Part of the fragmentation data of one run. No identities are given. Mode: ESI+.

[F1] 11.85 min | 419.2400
401.396 100
402.303 33
359.301 20
363.230 16
275.101 13
331.257 12
383.337 11
361.178 11
375.355 11
195.177 10
373.379 9
123.087 8
293.297 7
345.355 6
265.159 6
291.323 6
305.291 5
319.217 5

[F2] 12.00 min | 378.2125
360.337 100
361.201 51
157.109 39
97.039 31
115.112 30
248.089 30
113.080 20
123.148 20
141.136 17
343.311 17
111.149 16
359.417 13
95.126 12
318.183 10
142.179 10
290.319 9
230.970 9
85.098 8

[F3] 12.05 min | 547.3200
529.449 100
530.338 36
417.316 18
528.519 15
487.338 14
459.248 11
511.341 10
512.327 9
538.786 8
489.323 8
447.321 6
503.436 6
471.431 5
473.230 4
443.364 4
501.468 4
361.269 4
387.314 3

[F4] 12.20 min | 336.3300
319.325 100
301.328 37
226.225 5
240.229 5
198.249 4
212.195 4
266.320 4
252.255 3
170.150 3
221.255 3
254.293 3
238.226 3
280.300 3
224.188 3
235.232 3
156.115 3
184.180 2
142.154 2

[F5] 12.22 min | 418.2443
360.839 100
123.080 5
109.101 4
401.301 4
149.022 3
157.134 3
292.139 3
359.179 3
121.101 3
351.859 2
263.150 2
395.837 2
402.961 2

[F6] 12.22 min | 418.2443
401.355 100
402.222 32
363.224 19
359.249 18
383.311 13
275.084 12
331.289 11
384.327 10
375.322 9
361.082 9
373.321 9
127.079 9
293.213 8
123.060 8
289.171 7
400.350 7
291.294 6
307.224 6

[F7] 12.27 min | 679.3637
661.957 100
661.056 79
619.452 69
549.341 66
662.594 64
533.418 48
603.253 42
605.489 42
493.278 40
577.005 37
536.596 36
333.221 31
495.450 31
633.430 29
420.948 29
391.132 27
502.511 27
507.305 27

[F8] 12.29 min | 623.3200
623.317 100
434.158 53
433.155 34
435.160 12
147.117 7
377.092 6
244.998 6
378.096 6
295.109 3
148.120 3
566.252 3
296.113 3
189.164 2
321.029 2
239.047 2
190.167 2
510.190 2
223.053 2

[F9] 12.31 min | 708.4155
621.359 100
691.557 40
393.320 23
673.577 22
636.484 21
648.478 21
620.482 17
391.206 17
646.532 16
663.840 16
689.593 15
690.585 14
608.244 14
504.152 14
521.363 10
645.568 10
631.245 9
545.251 9

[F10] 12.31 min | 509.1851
453.159 100
223.050 12
279.142 8
397.082 4
453.875 3

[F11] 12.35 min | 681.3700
622.391 100
621.334 44
639.458 11
551.323 10
663.628 9
567.264 8
672.957 8
500.492 8
623.327 7
262.305 6
449.449 6
507.230 6
607.414 4
501.567 4
509.025 4
519.258 4
337.214 4
662.580 4

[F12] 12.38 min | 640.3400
623.407 100
584.389 17
622.441 13
433.289 12
434.247 7
580.098 6
605.680 4
388.248 4
283.307 4
510.490 3
552.385 3
387.304 3
466.292 3
380.313 3
604.533 3
621.480 3
582.455 3
337.382 3

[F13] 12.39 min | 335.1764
335.180 100
279.152 33
243.273 13
271.228 9
223.124 6
317.258 6
277.164 3
213.172 2
275.278 2
281.118 2
305.372 1
193.135 1
255.319 1
215.219 1
279.753 1
197.193 1
247.207 1
293.281 1

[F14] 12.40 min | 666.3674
621.311 100
509.186 41
565.248 14
335.178 10
279.115 8
453.123 8
433.155 7
271.206 6
223.052 4
215.143 3

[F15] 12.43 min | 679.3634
305.198 100
550.255 96
661.472 91
549.502 73
275.276 51
662.677 46
649.513 41
391.151 41
656.980 37
548.705 34
463.191 32
519.384 30
363.408 29
633.556 29
379.000 28
361.354 27
462.435 27
621.269 27

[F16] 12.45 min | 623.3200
623.317 100
434.158 38
433.155 25
435.161 13
147.117 5
244.998 5
378.095 4
377.092 4
321.029 2
148.120 2
189.165 2
295.111 2
379.097 2
280.117 2
296.114 2
190.168 1
239.046 1
566.253 1

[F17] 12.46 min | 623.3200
567.279 100
623.321 91
566.351 38
511.226 26
510.228 16
336.170 9
272.222 8
271.206 8
337.181 7
335.177 6
434.167 5
242.251 5
273.225 5
433.163 4
241.219 4
565.413 4
280.132 3
509.214 3

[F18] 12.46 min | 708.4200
691.456 100
673.496 97
690.589 85
578.451 79
650.217 68
329.049 65
520.681 59
621.312 54
559.346 54
672.271 49
632.505 46
648.845 46
169.092 44
523.703 39
478.408 33
464.379 33
477.294 33
439.355 32

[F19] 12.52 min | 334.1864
317.130 100
316.265 61
101.048 34
157.040 24
171.048 24
97.118 20
113.128 18
299.361 15
99.085 13
115.133 13
109.141 12
169.144 12
154.999 11
149.173 11
131.081 10
288.277 10
246.884 10
276.320 9

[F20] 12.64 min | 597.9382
581.447 100
537.752 88
580.408 55
579.398 38
509.288 19
353.154 18
539.390 16
295.237 12
367.241 11
563.395 10
467.315 10
237.110 10
317.217 10
409.235 8
553.386 8
521.364 8
311.284 8
351.208 8

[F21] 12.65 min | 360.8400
343.208 100
301.151 22
325.256 21
305.152 19
259.271 18
344.217 16
342.252 16
315.254 15
273.104 14
319.149 11
326.189 8
109.127 6
221.079 6
249.159 6
137.117 6
203.041 6
289.213 6
297.279 5

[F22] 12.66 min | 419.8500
401.452 100
402.324 67
403.165 63
385.276 36
384.291 22
157.048 19
123.063 19
362.013 18
363.298 18
360.274 18
275.212 16
359.291 13
361.192 13
97.082 12
113.088 12
364.167 12
235.139 11
195.080 11

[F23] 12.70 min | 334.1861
317.147 100
316.165 87
101.123 26
99.103 22
113.089 21
97.089 21
109.146 17
171.190 17
169.096 16
157.136 14
115.119 14
123.139 14
111.136 10
242.938 10
167.082 10
299.147 10
149.041 10
271.254 10

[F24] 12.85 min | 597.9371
580.508 100
581.466 46
538.004 20
579.405 14
467.250 9
537.306 8
509.326 6
539.264 5
317.188 5
409.162 4
311.228 4
523.327 4
367.225 4
423.280 4
279.215 3
353.247 3
237.184 3
351.247 3

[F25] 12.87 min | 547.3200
529.454 100
530.327 51
417.243 26
487.231 25
528.558 18
459.393 16
512.331 13
489.369 13
503.328 12
511.394 11
485.303 10
359.206 8
295.273 8
471.457 7
433.479 7
470.675 7
357.297 6
538.749 6

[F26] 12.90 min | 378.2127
361.154 100
99.040 88
360.316 78
115.099 53
97.130 46
248.167 46
113.017 46
141.111 45
157.176 43
123.089 42
290.230 33
101.137 31
318.297 29
85.046 26
109.141 21
111.144 19
343.217 18
137.099 16

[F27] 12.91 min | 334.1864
317.247 100
316.235 64
101.118 36
171.185 33
109.137 30
169.066 24
299.202 23
167.152 17
204.098 16
115.093 16
141.087 16
257.210 14
113.150 14
157.132 14
149.135 12
298.168 11
223.257 10
155.110 9

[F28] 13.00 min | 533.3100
515.334 100
524.908 42
473.300 29
516.340 27
497.414 19
475.160 17
474.060 13
403.098 13
498.374 10
445.366 10
487.428 7
433.271 7
416.068 6
489.366 6
417.340 6
419.270 6
431.441 6
343.287 5

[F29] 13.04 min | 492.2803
474.444 100
475.331 79
432.297 43
457.240 30
362.261 26
483.667 22
157.103 16
123.158 16
473.426 13
447.485 13
456.431 13
113.112 11
115.047 11
248.179 9
434.273 9
319.258 8
433.136 8
171.120 7

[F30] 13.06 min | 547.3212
529.450 100
528.467 43
530.361 42
417.221 22
487.266 18
503.317 14
489.259 10
459.260 10
471.292 8
512.313 8
538.634 7
511.358 7
447.385 6
485.400 5
343.186 5
431.352 5
347.250 5
473.343 5

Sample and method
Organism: Homo sapiens
Instrument: LTQ Velos ETD
Preparation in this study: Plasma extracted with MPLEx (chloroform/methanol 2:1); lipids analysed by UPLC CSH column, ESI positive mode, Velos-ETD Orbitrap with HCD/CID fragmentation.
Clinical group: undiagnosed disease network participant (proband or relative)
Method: LC-MS/MS lipidomics, positive mode
Material: blood plasma
Project: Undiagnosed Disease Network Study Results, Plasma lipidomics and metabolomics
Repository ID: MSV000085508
